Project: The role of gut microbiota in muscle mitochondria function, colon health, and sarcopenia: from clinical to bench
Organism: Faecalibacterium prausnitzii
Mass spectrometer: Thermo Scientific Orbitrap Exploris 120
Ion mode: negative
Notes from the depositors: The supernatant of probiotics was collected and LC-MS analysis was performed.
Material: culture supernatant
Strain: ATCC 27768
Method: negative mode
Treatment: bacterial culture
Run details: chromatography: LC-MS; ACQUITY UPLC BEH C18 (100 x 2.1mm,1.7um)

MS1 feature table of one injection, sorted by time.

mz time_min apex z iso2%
487.3 1.97 9.6e5 1 -
584.4 1.97 6.2e5 1 -
350.2 1.97 6.2e5 - -
420.2 1.97 6.0e5 - -
187.0 1.97 5.4e5 - -
294.1 1.97 5.2e5 - -
743.4 1.97 5.0e5 1 -
276.1 1.97 4.5e5 - -
433.2 1.97 4.4e5 - -
614.3 1.97 3.1e5 - -
449.3 1.97 2.2e5 - -
242.1 1.97 2.0e5 - -
225.1 1.97 1.8e5 - -
251.1 1.97 1.7e5 - -
106.0 1.97 1.2e5 - -
151.1 1.99 1.7e6 - -
461.2 1.99 1.6e6 1 -
437.3 1.99 9.1e5 1 -
481.3 1.99 6.7e5 1 -
503.3 1.99 5.6e5 - -
497.2 1.99 4.9e5 1 24
618.4 1.99 4.8e5 1 -
384.2 1.99 4.6e5 - -
127.1 1.99 4.3e5 - -
267.1 1.99 3.8e5 - -
413.3 1.99 3.7e5 - -
451.2 1.99 3.6e5 - -
648.3 1.99 3.2e5 - -
604.4 1.99 2.0e5 - -
566.4 1.99 1.6e5 - -
157.0 1.99 1.5e5 - -
525.2 1.99 1.4e5 - -
542.3 1.99 1.3e5 - -
431.2 1.99 1.3e5 - -
459.3 2.00 2.0e6 1 -
287.1 2.00 1.8e6 1 -
410.1 2.00 1.3e6 - -
265.1 2.00 1.2e6 - -
311.2 2.00 9.9e5 - -
553.2 2.00 8.7e5 1 -
363.2 2.00 7.2e5 - -
185.2 2.00 4.5e5 - -
517.2 2.00 4.4e5 - -
670.4 2.00 3.7e5 - -
435.2 2.00 3.6e5 - -
632.3 2.00 2.4e5 - -
550.2 2.00 1.9e5 - -
432.2 2.00 1.6e5 - -
538.3 2.00 1.2e5 - -
199.1 2.01 2.3e6 - -
236.1 2.01 1.6e6 1 -
174.0 2.01 1.4e6 - -
358.2 2.01 1.2e6 - -
307.1 2.01 1.0e6 1 -
270.1 2.01 4.6e5 - -
555.2 2.01 3.7e5 - -
262.1 2.01 3.5e5 - -
521.2 2.01 3.1e5 - -
465.2 2.01 2.0e5 - -
285.1 2.01 1.8e5 - -
404.2 2.01 1.3e5 - -
347.1 2.01 1.2e5 - -
360.2 2.02 2.4e6 1 -
396.1 2.02 1.2e6 1 -
115.0 2.02 1.1e6 - -
598.3 2.02 8.3e5 1 -
186.1 2.02 7.7e5 - -
241.1 2.02 7.0e5 - -
463.2 2.02 6.3e5 - -
84.0 2.02 6.1e5 - -
298.1 2.02 4.6e5 - -
586.3 2.02 4.4e5 - -
283.3 2.02 4.3e5 - -
398.1 2.02 4.0e5 - -
491.2 2.02 2.9e5 - -
220.0 2.02 2.6e5 - -
622.3 2.02 2.1e5 - -
414.2 2.02 2.1e5 - -
400.2 2.02 1.6e5 - -
394.2 2.02 1.4e5 - -
453.3 2.03 2.3e6 1 -
70.0 2.03 1.0e6 - -
280.1 2.03 9.4e5 - -
201.1 2.03 8.3e5 - -
250.1 2.03 7.9e5 - -
120.0 2.03 7.3e5 - -
489.3 2.03 6.8e5 1 -
370.2 2.03 6.3e5 - -
252.1 2.03 3.1e5 - -
81.0 2.03 2.7e5 - -
150.0 2.03 2.6e5 - -
405.2 2.03 2.1e5 - -
564.3 2.03 1.5e5 - -
157.0 2.03 1.3e5 - -
225.1 2.03 1.2e5 - -
334.2 2.04 2.3e6 1 -
442.1 2.04 1.7e6 1 -
214.1 2.04 1.5e6 - -
141.0 2.04 1.1e6 - -
198.1 2.04 7.2e5 - -
